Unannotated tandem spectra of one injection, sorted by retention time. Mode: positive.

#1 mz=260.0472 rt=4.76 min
(168.0238,0.07) | (184.9890,0.10) | (186.0335,0.17) | (193.0002,0.08) | (195.0353,0.35) | (207.0309,0.18) | (209.0160,0.15) | (210.0107,0.10) | (223.0310,0.06) | (223.0631,0.40) | (224.0640,0.64) | (224.9866,0.07) | (225.0413,1.00) | (226.0435,0.46) | (227.0397,0.29) | (229.0171,0.11) | (252.0310,0.08) | (260.0461,0.48)

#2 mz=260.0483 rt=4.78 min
(158.0238,0.06) | (167.0318,0.06) | (169.0213,0.06) | (169.0353,0.07) | (186.0261,0.39) | (187.0299,0.10) | (195.0345,0.28) | (196.0317,0.11) | (207.0346,0.13) | (208.0329,0.12) | (223.0613,0.52) | (224.0658,0.33) | (225.0430,1.00) | (226.0446,0.49) | (227.0395,0.26) | (228.0275,0.08) | (229.0161,0.06) | (260.0447,0.39)

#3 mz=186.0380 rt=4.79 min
(84.9667,0.13) | (91.0587,0.09) | (116.9510,0.09) | (119.0774,0.10) | (149.0954,0.06) | (149.1292,0.11) | (158.0318,0.21) | (159.0269,0.12) | (163.9069,0.08) | (167.0396,0.18) | (169.0355,0.09) | (178.0262,0.15) | (181.9504,0.06) | (186.0369,1.00)

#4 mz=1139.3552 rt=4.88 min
(365.0626,0.08) | (395.1108,1.00) | (396.1145,0.17) | (767.2313,0.23) | (768.2375,0.07)

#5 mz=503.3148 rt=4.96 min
(117.0966,0.06) | (207.0270,0.07) | (215.1096,0.10) | (234.1868,0.07) | (263.0604,0.07) | (290.1556,0.07) | (310.0845,0.06) | (312.1467,0.06) | (313.1926,0.08) | (325.1486,0.09) | (368.0426,0.10) | (383.1104,0.06) | (410.8555,0.06) | (418.0417,0.07) | (421.0919,0.06) | (483.3272,0.06) | (501.3086,0.11) | (503.3173,1.00)

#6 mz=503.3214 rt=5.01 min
(117.0906,0.10) | (208.9661,0.04) | (217.0686,0.04) | (218.1937,0.04) | (228.8952,0.04) | (232.9583,0.04) | (259.1114,0.05) | (263.0515,0.05) | (280.1194,0.05) | (366.8693,0.05) | (373.1234,0.06) | (409.9930,0.07) | (440.4305,0.05) | (462.0868,0.04) | (466.1901,0.05) | (477.0983,0.05) | (501.2982,0.06) | (503.3199,1.00)

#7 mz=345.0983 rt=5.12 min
(91.0742,0.12) | (123.1188,0.13) | (131.0895,0.13) | (149.0112,0.15) | (185.1382,0.09) | (203.0995,0.16) | (209.1182,0.09) | (228.1409,0.09) | (259.0570,0.09) | (285.0567,0.17) | (286.0405,0.11) | (287.0555,0.26) | (305.1021,0.14) | (309.2484,0.10) | (311.0507,0.13) | (329.0591,0.13) | (330.0781,0.21) | (345.0996,1.00)

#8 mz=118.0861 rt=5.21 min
(107.0320,0.12) | (118.0858,1.00)

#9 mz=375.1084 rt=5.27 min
(162.9952,0.07) | (175.0729,0.11) | (197.0118,0.07) | (232.9754,0.12) | (244.9592,0.09) | (260.0682,0.07) | (269.0934,0.12) | (286.0428,0.10) | (301.0983,0.10) | (314.0845,0.13) | (323.0188,0.11) | (327.0538,0.22) | (345.0606,0.46) | (346.0641,0.23) | (373.0858,0.11) | (373.1440,0.14) | (373.2536,1.00) | (375.1109,0.55)

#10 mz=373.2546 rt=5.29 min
(149.0116,0.03) | (168.0321,0.04) | (181.0156,0.05) | (197.0098,0.13) | (199.0271,0.03) | (215.0192,0.03) | (279.9079,0.05) | (285.0687,0.04) | (286.9034,0.03) | (309.0962,0.06) | (315.1201,0.03) | (331.9187,0.04) | (342.0401,0.05) | (344.0514,0.04) | (345.0625,0.27) | (357.0938,0.03) | (361.0898,0.03) | (373.2552,1.00)

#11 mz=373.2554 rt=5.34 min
(132.9868,0.08) | (167.0018,0.11) | (172.9329,0.10) | (197.0058,0.08) | (202.0063,0.10) | (215.0250,0.06) | (229.0793,0.08) | (302.3401,0.11) | (306.9380,0.07) | (327.0516,0.11) | (345.0638,0.28) | (371.1458,0.10) | (371.2977,0.08) | (373.2590,1.00)

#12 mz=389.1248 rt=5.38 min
(214.9595,0.07) | (219.1304,0.11) | (260.9842,0.07) | (278.9651,0.08) | (303.1238,0.08) | (313.0706,0.23) | (315.0402,0.09) | (317.0253,0.07) | (327.0421,0.06) | (328.9240,0.08) | (331.0755,0.33) | (341.0670,0.06) | (350.0882,0.10) | (356.0897,0.09) | (372.3115,0.07) | (374.0874,0.09) | (387.3654,0.07) | (389.1278,1.00)

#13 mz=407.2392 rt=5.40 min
(166.1287,0.07) | (167.0483,0.06) | (197.1196,0.14) | (203.1033,0.09) | (220.9587,0.04) | (296.9863,0.09) | (318.9350,0.08) | (332.9962,0.10) | (349.2325,0.12) | (369.3452,0.05) | (375.0857,0.07) | (403.9442,0.06) | (404.7913,0.10) | (405.2669,0.18) | (407.2424,1.00)

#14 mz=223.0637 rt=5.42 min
(149.0097,0.25) | (180.0625,0.27) | (192.0025,0.21) | (200.9714,0.15) | (207.0419,0.12) | (209.0118,1.00) | (210.0214,0.12)

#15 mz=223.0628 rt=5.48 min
(129.0175,0.27) | (152.0294,0.56) | (174.9915,0.44) | (183.9272,1.00) | (189.0171,0.44) | (198.9566,0.44) | (204.0531,0.58) | (205.1220,0.51) | (209.0090,0.44) | (213.0054,0.66) | (220.0097,0.39)

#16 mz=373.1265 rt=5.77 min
(131.0014,0.12) | (175.0324,0.08) | (195.1343,0.14) | (229.0321,0.16) | (241.0166,0.11) | (252.0759,0.13) | (269.0988,0.10) | (277.2099,0.09) | (296.9298,0.16) | (301.9160,0.10) | (328.0558,0.12) | (343.0750,0.33) | (344.0811,0.10) | (355.0692,0.08) | (358.0998,0.19) | (359.0274,0.11) | (371.2475,0.29) | (373.1316,1.00)

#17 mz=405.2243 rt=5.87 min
(81.0713,0.10) | (91.0561,0.15) | (133.1004,0.07) | (210.1140,0.11) | (251.1594,0.06) | (266.9461,0.10) | (271.0822,0.09) | (277.2218,0.14) | (287.0106,0.11) | (348.6654,0.11) | (350.9616,0.05) | (365.0150,0.09) | (366.1761,0.12) | (369.2118,0.10) | (375.1455,0.06) | (385.1891,0.16) | (403.2800,0.09) | (405.2196,1.00)

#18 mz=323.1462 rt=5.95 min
(76.9741,0.08) | (116.0572,0.05) | (132.1014,0.08) | (146.0118,0.07) | (197.0482,0.09) | (202.1039,0.09) | (210.9219,0.05) | (215.0304,0.08) | (220.9960,0.05) | (225.0338,0.09) | (234.0171,0.08) | (279.0021,0.13) | (285.2836,0.10) | (297.9547,0.08) | (301.2232,0.07) | (323.1468,1.00)

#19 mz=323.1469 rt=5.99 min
(83.0521,0.09) | (84.0826,0.08) | (105.0711,0.30) | (136.9291,0.10) | (145.0919,0.13) | (195.0317,0.12) | (217.1745,0.08) | (243.0959,0.10) | (247.9859,0.08) | (250.2223,0.07) | (277.2099,0.05) | (287.0671,0.10) | (289.1783,0.08) | (292.9598,0.07) | (323.1480,1.00)

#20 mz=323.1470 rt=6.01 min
(151.0134,0.12) | (194.9461,0.10) | (229.0744,0.06) | (235.9375,0.14) | (244.8499,0.05) | (250.9266,0.10) | (263.0523,0.06) | (267.2650,0.09) | (277.0865,0.05) | (277.1954,0.13) | (281.9097,0.12) | (290.9714,0.13) | (300.9161,0.09) | (321.1334,0.19) | (323.1447,1.00)

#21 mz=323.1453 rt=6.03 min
(123.1154,0.09) | (165.0901,0.09) | (176.9434,0.09) | (181.0970,0.07) | (198.9835,0.10) | (219.9658,0.07) | (229.1646,0.10) | (242.9698,0.13) | (272.0215,0.16) | (275.2022,0.18) | (277.0416,0.08) | (283.0860,0.08) | (300.1570,0.12) | (300.9173,0.13) | (301.9109,0.08) | (307.2547,0.10) | (321.0780,0.06) | (323.1435,1.00)

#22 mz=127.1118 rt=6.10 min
(84.9592,0.05) | (93.0696,0.06) | (95.0837,0.72) | (96.0909,0.04) | (127.1128,1.00)

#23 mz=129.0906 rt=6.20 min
(84.0825,0.05) | (96.0910,0.05) | (97.0660,0.35) | (110.8489,0.04) | (111.0809,0.43) | (115.0088,0.07) | (118.0463,0.07) | (129.0904,1.00)

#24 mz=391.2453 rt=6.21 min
(149.0229,0.17) | (204.1065,0.12) | (225.0318,0.09) | (233.0707,0.07) | (239.9743,0.10) | (243.9497,0.09) | (245.1435,0.10) | (245.9796,0.08) | (258.1632,0.10) | (271.9783,0.11) | (285.0852,0.13) | (310.0747,0.07) | (331.0918,0.08) | (341.0714,0.07) | (356.0735,0.07) | (374.1086,0.08) | (389.1193,0.88) | (391.2471,1.00)

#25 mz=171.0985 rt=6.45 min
(105.0309,0.05) | (129.0699,0.09) | (131.9334,0.07) | (147.0007,0.05) | (147.0317,0.09) | (148.0165,0.17) | (148.9780,0.05) | (149.9211,0.06) | (171.0995,1.00)

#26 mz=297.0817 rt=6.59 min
(190.9994,0.20) | (209.0122,0.28) | (221.0124,0.18) | (225.0419,0.49) | (226.0406,0.24) | (227.0238,0.17) | (241.0990,0.17) | (247.0114,0.12) | (248.9926,0.13) | (251.1557,0.14) | (266.0391,0.13) | (266.9969,0.32) | (267.9967,0.10) | (277.0973,0.16) | (281.0479,0.24) | (283.0311,1.00) | (284.0342,0.40) | (291.8697,0.11)

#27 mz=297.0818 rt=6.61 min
(79.0514,0.10) | (112.0271,0.15) | (179.9550,0.15) | (193.9773,0.11) | (201.1806,0.13) | (205.9810,0.11) | (207.0404,0.12) | (223.0279,0.15) | (225.0426,1.00) | (248.9699,0.09) | (250.9465,0.12) | (267.0000,0.55) | (277.2117,0.14) | (281.0584,0.11) | (283.0313,0.93) | (284.0357,0.34) | (285.0337,0.14) | (297.0839,0.28)

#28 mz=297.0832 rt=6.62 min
(164.1097,0.48) | (176.9347,0.46) | (191.0020,0.30) | (209.0137,0.80) | (214.0620,0.24) | (225.0387,0.50) | (236.9378,0.35) | (250.9479,0.35) | (257.2421,0.39) | (282.0528,0.37) | (283.0351,1.00) | (284.0305,0.48) | (285.0307,0.72) | (293.0489,0.31)

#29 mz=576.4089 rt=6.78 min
(89.0633,0.19) | (172.0715,0.18) | (199.0938,0.12) | (229.9727,0.11) | (233.1966,0.12) | (245.9716,0.16) | (257.0464,0.12) | (278.2138,0.13) | (332.1120,0.14) | (410.0034,0.11) | (526.5174,0.15) | (539.3532,0.13) | (542.3848,0.14) | (559.3959,0.32) | (560.3842,0.19) | (571.3432,0.15) | (574.3190,0.12) | (576.4169,1.00)

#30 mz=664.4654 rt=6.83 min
(177.1115,0.21) | (233.1867,0.16) | (247.2057,0.11) | (277.2135,0.21) | (280.1661,0.10) | (327.1127,0.18) | (360.8510,0.11) | (393.1399,0.11) | (414.9937,0.09) | (416.1386,0.09) | (429.9768,0.10) | (460.8774,0.09) | (487.0771,0.13) | (535.3266,0.13) | (647.4043,0.19) | (647.4508,0.16) | (648.4376,0.23) | (664.4702,1.00)

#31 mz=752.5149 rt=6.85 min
(133.0797,0.23) | (153.1104,0.15) | (172.0679,0.13) | (175.0937,0.12) | (202.0784,0.12) | (221.1416,0.16) | (275.2156,0.11) | (276.2436,0.12) | (368.9497,0.11) | (395.1952,0.12) | (421.2290,0.21) | (463.8300,0.11) | (606.3379,0.12) | (634.2432,0.11) | (676.4222,0.13) | (735.4893,0.35) | (737.5413,0.16) | (752.5142,1.00)

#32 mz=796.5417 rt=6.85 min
(89.0584,0.22) | (127.0357,0.19) | (134.0919,0.15) | (151.0929,0.15) | (175.0961,0.32) | (286.2236,0.15) | (347.2731,0.13) | (376.9217,0.15) | (377.1932,0.29) | (485.3073,0.17) | (516.5560,0.20) | (554.3038,0.14) | (567.4063,0.21) | (641.6952,0.15) | (693.3752,0.14) | (752.3091,0.14) | (779.5205,0.54) | (796.5355,1.00)

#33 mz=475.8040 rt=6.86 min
(89.0587,0.76) | (113.1367,0.30) | (133.0850,1.00) | (134.0865,0.26) | (144.0790,0.24) | (173.1074,0.24) | (175.0884,0.25) | (177.1107,0.98) | (191.1104,0.29) | (199.1215,0.47) | (210.1044,0.31) | (221.1417,0.46) | (243.1462,0.23) | (256.1752,0.26) | (304.1968,0.24) | (323.7261,0.24) | (407.1964,0.29) | (456.3059,0.33)

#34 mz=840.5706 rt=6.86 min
(89.0046,0.11) | (89.0641,0.34) | (133.0847,0.30) | (155.0625,0.11) | (177.0968,0.11) | (221.1507,0.18) | (233.1914,0.14) | (254.9934,0.16) | (270.8514,0.18) | (330.8991,0.13) | (377.1897,0.18) | (444.1302,0.16) | (584.1118,0.13) | (586.9117,0.12) | (657.6177,0.17) | (668.8301,0.11) | (755.4828,0.22) | (840.5756,1.00)

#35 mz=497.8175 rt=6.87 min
(89.0617,0.76) | (133.0854,0.61) | (147.0826,0.29) | (177.1105,0.70) | (210.1158,0.33) | (232.1260,0.63) | (239.1509,0.30) | (254.1508,0.52) | (259.2104,0.24) | (283.1786,0.52) | (298.1703,0.25) | (303.2347,0.29) | (323.7406,0.27) | (348.2138,0.25) | (370.2278,0.29) | (482.2832,0.29) | (489.3124,0.47) | (489.8071,1.00)

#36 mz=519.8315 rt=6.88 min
(89.0610,0.90) | (131.0728,0.53) | (133.0886,0.93) | (155.0993,0.45) | (166.0911,0.68) | (177.1132,1.00) | (199.1254,0.31) | (210.1150,0.64) | (221.1403,0.69) | (232.1286,0.71) | (243.1520,0.37) | (254.1453,0.48) | (259.2041,0.28) | (326.7037,0.31) | (415.2467,0.31) | (481.2630,0.59) | (511.3189,0.36) | (511.8204,0.41)

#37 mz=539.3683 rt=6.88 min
(89.0593,0.34) | (133.0859,0.42) | (175.0970,0.13) | (177.1110,0.49) | (221.1370,0.38) | (232.1258,0.17) | (254.1365,0.24) | (344.2321,0.13) | (371.2256,0.18) | (389.7698,0.14) | (437.2450,0.15) | (477.3052,0.14) | (481.2780,0.13) | (530.8657,0.18) | (531.3505,0.22) | (533.3264,0.36) | (537.2996,0.24) | (537.3387,1.00)

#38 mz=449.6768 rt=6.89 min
(76.0363,0.12) | (87.0415,0.09) | (92.0206,0.09) | (102.0533,0.09) | (130.0515,0.31) | (131.0498,0.20) | (177.0371,0.19) | (213.0809,0.10) | (258.1341,0.11) | (351.9208,0.10) | (374.1499,0.11) | (388.1546,0.13) | (395.6675,0.14) | (418.1542,0.12) | (433.6668,0.09) | (434.1550,0.10) | (441.1690,0.15) | (449.6701,1.00)

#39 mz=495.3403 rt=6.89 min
(89.0551,0.17) | (113.1335,0.10) | (173.0934,0.12) | (177.1132,0.19) | (210.1304,0.13) | (220.0256,0.10) | (232.1438,0.16) | (315.2250,0.10) | (349.1847,0.19) | (377.2231,0.10) | (394.2156,0.10) | (437.2270,0.14) | (470.9933,0.12) | (478.3044,0.18) | (481.2436,0.23) | (486.8063,0.13) | (489.3156,0.35) | (493.3147,1.00)

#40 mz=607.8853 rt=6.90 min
(89.0619,0.54) | (113.0627,0.22) | (133.0853,1.00) | (166.0907,0.30) | (177.1174,0.89) | (188.1037,0.56) | (221.1426,0.39) | (254.1344,0.22) | (309.1986,0.35) | (337.2347,0.24) | (481.2708,0.32) | (588.8837,0.26) | (596.8985,0.51) | (597.3963,0.57) | (597.8918,0.31) | (599.3754,0.36) | (599.8669,0.25) | (607.8839,0.47)

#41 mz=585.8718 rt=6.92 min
(89.0629,0.25) | (133.0882,0.72) | (177.1143,0.58) | (230.1583,0.50) | (243.1463,0.56) | (254.1392,0.39) | (263.2307,0.25) | (320.6821,0.27) | (342.6859,0.24) | (348.2091,0.31) | (390.2672,0.30) | (441.1293,0.30) | (450.5381,0.24) | (510.8116,0.37) | (535.2127,0.45) | (575.3980,0.27) | (582.3647,0.39) | (585.8777,1.00)

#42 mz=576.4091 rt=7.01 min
(121.0563,0.13) | (127.0387,0.16) | (145.0762,0.12) | (147.0800,0.17) | (188.1063,0.15) | (209.1154,0.13) | (221.1339,0.15) | (246.9208,0.12) | (265.1669,0.13) | (277.2101,0.16) | (370.8152,0.10) | (447.2665,0.11) | (489.1407,0.12) | (559.3888,0.19) | (559.8903,0.14) | (560.3813,0.15) | (574.8486,0.12) | (576.4153,1.00)

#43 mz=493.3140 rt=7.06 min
(89.0605,0.07) | (127.0363,0.07) | (142.9981,0.07) | (149.0086,0.09) | (154.9296,0.07) | (170.0188,0.09) | (247.0954,0.07) | (277.1732,0.07) | (300.1998,0.07) | (356.9113,0.11) | (420.1124,0.07) | (420.8889,0.07) | (422.2871,0.08) | (423.2741,0.07) | (434.9866,0.09) | (443.9456,0.07) | (473.2855,0.08) | (493.3108,1.00)

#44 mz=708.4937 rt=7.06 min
(99.0025,0.10) | (133.0842,0.17) | (220.9303,0.09) | (233.1745,0.10) | (233.1972,0.12) | (250.1619,0.08) | (259.1920,0.09) | (277.2171,0.30) | (371.1463,0.08) | (372.0146,0.08) | (449.1632,0.09) | (514.4556,0.12) | (611.9241,0.09) | (623.2863,0.08) | (636.8556,0.09) | (649.4709,0.08) | (691.4759,0.11) | (708.4938,1.00)

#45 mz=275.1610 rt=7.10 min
(82.0702,0.05) | (163.1484,0.05) | (167.0240,0.05) | (225.0660,0.04) | (226.0205,0.05) | (229.9837,0.05) | (234.0376,0.06) | (256.9798,0.11) | (275.1648,1.00)

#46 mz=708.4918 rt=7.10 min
(79.0541,0.15) | (89.0601,0.12) | (123.0789,0.14) | (133.0888,0.25) | (149.0982,0.14) | (151.0663,0.18) | (207.9415,0.13) | (277.2433,0.18) | (285.0746,0.18) | (519.1139,0.15) | (540.2601,0.14) | (547.2469,0.17) | (602.8794,0.14) | (646.7999,0.14) | (686.0920,0.13) | (691.4506,0.14) | (693.4742,0.13) | (708.4903,1.00)

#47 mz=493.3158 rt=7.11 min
(115.0377,0.08) | (121.0988,0.09) | (239.2380,0.11) | (254.1473,0.08) | (288.9054,0.07) | (313.2784,0.12) | (323.2624,0.11) | (331.2717,0.13) | (347.6833,0.08) | (371.2312,0.07) | (406.2484,0.07) | (409.9252,0.06) | (420.0607,0.10) | (422.0374,0.05) | (440.2010,0.10) | (451.4295,0.10) | (469.7189,0.12) | (493.3178,1.00)

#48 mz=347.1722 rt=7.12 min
(95.0158,0.10) | (200.0421,0.11) | (235.9745,0.08) | (256.2097,0.08) | (263.1065,0.07) | (266.1348,0.10) | (269.0203,0.07) | (290.9664,0.07) | (296.9782,0.07) | (347.1700,1.00)

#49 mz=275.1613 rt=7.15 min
(106.0882,0.07) | (245.1058,0.07) | (253.0140,0.05) | (253.1256,0.12) | (256.2568,0.08) | (272.9182,0.05) | (275.1649,1.00)

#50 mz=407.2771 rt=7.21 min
(97.1014,0.12) | (145.0996,0.09) | (151.0078,0.09) | (156.0372,0.15) | (216.0117,0.13) | (232.0905,0.10) | (246.1214,0.14) | (293.1281,0.15) | (336.0532,0.10) | (354.8759,0.10) | (360.6792,0.14) | (365.1131,0.08) | (405.2581,1.00)

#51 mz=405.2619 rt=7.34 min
(84.0902,0.68) | (165.0896,0.51) | (184.8730,0.54) | (186.1246,0.65) | (215.8046,1.00) | (258.1950,0.65) | (259.1024,0.46) | (285.0110,0.46) | (294.1751,0.65) | (308.3651,0.46) | (332.8887,0.49) | (349.0959,0.70) | (359.2478,0.65) | (360.1834,0.65) | (369.1169,0.51) | (386.0069,0.62) | (391.2106,0.95) | (403.2425,0.89)

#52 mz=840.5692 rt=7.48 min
(89.0613,0.10) | (111.0818,0.11) | (133.0888,0.17) | (147.0780,0.18) | (177.0711,0.10) | (218.0764,0.09) | (233.1872,0.20) | (315.0430,0.14) | (423.8807,0.12) | (472.2390,0.14) | (567.2078,0.14) | (580.9294,0.17) | (682.9053,0.11) | (690.9637,0.12) | (784.8493,0.10) | (823.5343,0.11) | (824.5580,0.22) | (840.5746,1.00)

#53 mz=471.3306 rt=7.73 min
(80.0540,0.13) | (89.0609,0.36) | (121.0650,0.19) | (133.0856,0.15) | (147.0777,0.19) | (177.1124,0.22) | (209.1309,0.15) | (233.1898,0.27) | (258.9551,0.12) | (277.2150,0.66) | (278.2398,0.12) | (359.2072,1.00) | (409.2465,0.12) | (410.1656,0.13) | (424.7041,0.13) | (427.2968,0.12) | (469.7518,0.16) | (471.3365,0.72)

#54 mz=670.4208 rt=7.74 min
(155.0652,0.02) | (232.0918,0.02) | (331.1713,0.04) | (391.1960,0.02) | (557.2924,0.02) | (667.4643,0.07) | (670.4201,1.00)

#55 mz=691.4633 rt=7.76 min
(89.0619,0.55) | (121.0647,0.19) | (122.0693,0.14) | (133.0887,0.21) | (147.0824,0.26) | (177.1123,0.34) | (221.1348,0.24) | (233.1944,0.43) | (233.2193,0.21) | (256.1639,0.18) | (265.1738,0.21) | (277.2163,0.45) | (278.2229,0.15) | (283.1763,0.16) | (322.2423,0.14) | (353.2161,0.17) | (644.1946,0.16) | (691.4692,1.00)

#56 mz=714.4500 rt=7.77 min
(169.0817,0.03) | (243.1195,0.03) | (245.1183,0.03) | (256.1609,0.02) | (259.2024,0.03) | (287.1443,0.04) | (290.1373,0.02) | (303.1364,0.03) | (376.1945,0.02) | (456.0695,0.02) | (479.2469,0.04) | (564.1876,0.02) | (601.3260,0.02) | (641.3745,0.02) | (676.0018,0.03) | (711.4992,0.04) | (712.4980,0.04) | (714.4487,1.00)

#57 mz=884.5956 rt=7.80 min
(90.0709,0.05) | (121.0651,0.07) | (135.0808,0.04) | (148.0693,0.04) | (233.1864,0.08) | (235.1283,0.04) | (463.2484,0.05) | (636.7298,0.08) | (655.3638,0.04) | (728.0018,0.05) | (760.4308,0.04) | (775.5945,0.05) | (801.0527,0.04) | (816.0653,0.05) | (856.7596,0.05) | (867.5701,0.05) | (868.5623,0.05) | (884.5903,1.00)

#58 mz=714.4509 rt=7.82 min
(155.0676,0.02) | (171.0662,0.05) | (199.0936,0.03) | (243.1202,0.05) | (259.1115,0.03) | (315.1792,0.02) | (463.2541,0.05) | (464.2471,0.02) | (479.2457,0.03) | (597.6577,0.02) | (641.3441,0.02) | (642.3640,0.04) | (675.3083,0.02) | (693.4548,0.03) | (710.5558,0.03) | (711.4960,0.03) | (712.4734,0.03) | (714.4487,1.00)

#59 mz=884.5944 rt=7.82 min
(81.0439,0.07) | (87.0451,0.06) | (89.0581,0.14) | (99.0451,0.08) | (133.0873,0.07) | (135.1174,0.08) | (148.0831,0.06) | (175.1117,0.08) | (177.1104,0.06) | (177.1237,0.06) | (233.1872,0.10) | (260.2056,0.08) | (277.2211,0.15) | (551.3071,0.08) | (670.7016,0.07) | (867.5986,0.06) | (869.5704,0.11) | (884.5976,1.00)

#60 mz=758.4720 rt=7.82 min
(130.0213,0.03) | (215.0955,0.03) | (224.0514,0.03) | (230.0791,0.03) | (233.1788,0.04) | (243.1168,0.03) | (287.1474,0.07) | (315.1809,0.03) | (419.2180,0.06) | (435.2239,0.04) | (507.2796,0.04) | (665.1016,0.03) | (685.3672,0.05) | (737.4794,0.03) | (754.5335,0.09) | (755.5131,0.03) | (756.8551,0.03) | (758.4758,1.00)

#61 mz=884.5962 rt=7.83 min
(89.0599,0.13) | (133.0918,0.15) | (149.0935,0.08) | (151.0584,0.07) | (161.0986,0.09) | (211.1423,0.08) | (233.1931,0.27) | (275.2105,0.09) | (277.2113,0.18) | (515.3397,0.09) | (597.1422,0.10) | (791.2311,0.07) | (791.8638,0.09) | (795.5131,0.08) | (815.3958,0.08) | (867.5735,0.16) | (868.5839,0.11) | (884.5899,1.00)

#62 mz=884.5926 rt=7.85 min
(89.0612,0.15) | (122.0568,0.05) | (133.0820,0.16) | (233.1848,0.24) | (262.8332,0.06) | (277.2192,0.20) | (307.1537,0.09) | (375.1926,0.05) | (382.0543,0.06) | (436.7912,0.06) | (563.5195,0.07) | (564.9616,0.06) | (644.7034,0.05) | (653.5012,0.06) | (765.3646,0.06) | (808.8471,0.06) | (867.5721,0.10) | (884.5929,1.00)

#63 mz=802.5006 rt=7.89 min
(215.0895,0.02) | (233.1862,0.04) | (243.1310,0.03) | (249.1881,0.03) | (291.1923,0.02) | (369.1346,0.02) | (435.2197,0.05) | (463.2429,0.06) | (567.2986,0.04) | (645.3601,0.03) | (658.3356,0.03) | (781.5016,0.04) | (797.9516,0.03) | (798.5462,0.22) | (799.5494,0.06) | (800.4326,0.04) | (800.5580,0.02) | (802.4994,1.00)

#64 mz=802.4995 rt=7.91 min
(119.0477,0.03) | (160.9517,0.03) | (188.0525,0.03) | (243.1153,0.03) | (271.1529,0.04) | (273.1257,0.03) | (347.1801,0.04) | (391.1894,0.06) | (408.3632,0.03) | (435.2291,0.04) | (463.2475,0.04) | (524.2673,0.04) | (599.0329,0.03) | (781.5186,0.05) | (782.0123,0.03) | (798.5428,0.14) | (799.5464,0.03) | (802.4995,1.00)

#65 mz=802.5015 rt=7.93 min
(89.0588,0.05) | (159.1168,0.04) | (171.0567,0.04) | (177.1098,0.04) | (199.0966,0.09) | (215.0897,0.06) | (246.9277,0.04) | (280.0286,0.04) | (287.1452,0.07) | (669.4227,0.06) | (681.3513,0.04) | (729.3963,0.06) | (743.4341,0.06) | (782.5187,0.05) | (798.5603,0.10) | (799.5608,0.10) | (800.5268,0.05) | (802.4962,1.00)

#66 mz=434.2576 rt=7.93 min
(113.1299,0.11) | (121.0647,0.35) | (133.0634,0.10) | (147.0802,0.13) | (149.0813,0.14) | (203.1162,0.12) | (235.0777,0.12) | (270.1467,0.14) | (318.8917,0.10) | (379.1945,0.11) | (393.1936,0.14) | (414.1629,0.11) | (415.2502,0.29) | (431.2590,0.17) | (431.7519,0.28) | (431.7868,0.10) | (431.8604,0.17) | (434.2559,1.00)

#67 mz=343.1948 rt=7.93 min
(109.0491,0.08) | (191.1366,0.10) | (233.0645,0.13) | (244.9311,0.08) | (245.1379,0.12) | (259.0865,0.06) | (295.0957,0.15) | (297.9775,0.09) | (301.1371,0.05) | (327.1758,0.12) | (327.2057,0.11) | (343.1950,1.00)

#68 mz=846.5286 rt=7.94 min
(166.0904,0.07) | (171.0664,0.07) | (271.1535,0.11) | (365.2531,0.08) | (413.7997,0.08) | (551.3012,0.08) | (563.9877,0.08) | (567.0754,0.07) | (567.2653,0.09) | (707.3734,0.07) | (773.4164,0.07) | (806.4108,0.07) | (808.0148,0.14) | (825.5339,0.11) | (842.5695,0.37) | (843.4972,0.12) | (844.5636,0.12) | (846.5272,1.00)

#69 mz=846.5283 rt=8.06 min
(171.0518,0.11) | (199.0939,0.15) | (247.9385,0.08) | (287.1637,0.13) | (288.1574,0.09) | (309.0916,0.12) | (355.8826,0.07) | (419.2217,0.14) | (442.8010,0.09) | (479.2371,0.09) | (775.9994,0.08) | (780.8609,0.08) | (808.0059,0.10) | (830.4760,0.09) | (842.5612,0.35) | (842.6183,0.14) | (844.5676,0.08) | (846.5327,1.00)

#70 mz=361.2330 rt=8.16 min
(80.0486,0.06) | (80.9486,0.08) | (83.0901,0.06) | (149.0933,0.06) | (201.8592,0.07) | (230.9049,0.06) | (241.0213,0.04) | (317.1769,0.07) | (358.7686,0.04) | (361.2357,1.00)

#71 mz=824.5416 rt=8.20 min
(133.0830,0.14) | (147.0860,0.15) | (149.1030,0.15) | (151.9652,0.11) | (177.1163,0.11) | (199.0919,0.13) | (214.9635,0.13) | (233.1888,0.11) | (253.1410,0.13) | (277.2359,0.13) | (346.8437,0.17) | (353.2390,0.13) | (542.9189,0.14) | (590.8693,0.11) | (673.4550,0.13) | (687.3675,0.13) | (803.3560,0.12) | (824.5319,1.00)

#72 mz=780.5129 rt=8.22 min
(89.0584,0.06) | (133.0881,0.07) | (150.0667,0.11) | (165.0893,0.16) | (175.0945,0.13) | (177.1050,0.08) | (221.1405,0.14) | (233.1886,0.13) | (277.2146,0.28) | (278.2119,0.11) | (279.1554,0.06) | (309.2042,0.11) | (321.2498,0.10) | (327.2027,0.10) | (469.2363,0.08) | (666.3103,0.06) | (778.4208,0.10) | (780.5142,1.00)

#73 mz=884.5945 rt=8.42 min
(89.0558,0.12) | (117.0978,0.07) | (133.0645,0.07) | (133.0885,0.09) | (151.0972,0.09) | (175.0007,0.07) | (177.1120,0.14) | (205.0348,0.09) | (265.1758,0.06) | (278.2197,0.07) | (328.9013,0.07) | (449.1824,0.06) | (497.0210,0.07) | (596.6935,0.08) | (668.1260,0.09) | (733.1243,0.12) | (867.5680,0.10) | (884.5927,1.00)

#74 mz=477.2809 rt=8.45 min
(119.0520,0.04) | (133.0860,0.05) | (178.1064,0.03) | (199.1284,0.06) | (217.0712,0.04) | (232.1379,0.06) | (254.1410,0.04) | (277.1267,0.03) | (280.9051,0.04) | (303.1411,0.03) | (304.6977,0.04) | (329.1294,0.05) | (377.7726,0.04) | (411.2225,0.09) | (473.1330,0.04) | (474.3535,0.08) | (475.3057,0.06) | (477.2823,1.00)

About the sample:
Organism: Citrus sinensis
MS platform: maXis 4G
Extract: ethanol (100%)
Material: leaf
Title: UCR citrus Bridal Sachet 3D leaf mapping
